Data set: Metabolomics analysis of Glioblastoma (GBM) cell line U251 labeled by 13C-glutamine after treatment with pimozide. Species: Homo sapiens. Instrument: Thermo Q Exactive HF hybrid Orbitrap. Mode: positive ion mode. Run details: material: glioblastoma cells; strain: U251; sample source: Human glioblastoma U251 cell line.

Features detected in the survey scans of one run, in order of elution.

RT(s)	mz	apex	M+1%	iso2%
1327	566.887	9.9e5	-	-
1327	202.180	9.1e5	-	-
1327	222.112	9.0e5	-	-
1327	113.071	8.1e5	-	-
1327	512.916	7.9e5	-	-
1327	131.961	7.4e5	-	-
1327	154.122	7.2e5	-	-
1327	249.914	6.7e5	-	-
1327	252.876	6.2e5	-	-
1327	317.901	6.0e5	-	-
1327	147.052	5.9e5	-	-
1327	580.903	5.3e5	-	-
1327	320.863	5.3e5	-	-
1327	120.102	5.0e5	-	-
1327	277.909	4.9e5	-	-
1327	139.050	4.7e5	-	-
1327	121.039	4.7e5	-	-
1327	187.144	4.6e5	-	-
1327	265.111	4.5e5	-	-
1327	60.081	4.3e5	-	-
1327	138.127	4.2e5	-	-
1327	331.917	4.1e5	-	-
1327	174.149	4.1e5	-	-
1327	83.060	4.1e5	-	-
1327	242.925	3.7e5	-	-
1327	390.957	3.5e5	-	-
1327	184.169	3.5e5	-	-
1327	133.960	3.4e5	-	-
1327	88.075	3.3e5	-	-
1327	305.156	3.3e5	-	-
1327	113.107	3.0e5	-	-
1327	87.055	3.0e5	-	-
1327	291.925	2.6e5	-	-
1327	170.117	2.3e5	-	-
1327	132.102	2.3e5	-	-
1327	94.065	2.1e5	-	-
1327	97.076	1.9e5	-	-
1327	427.900	1.9e5	-	-
1327	213.146	1.1e6	8	-
1327	456.884	1.0e6	-	-
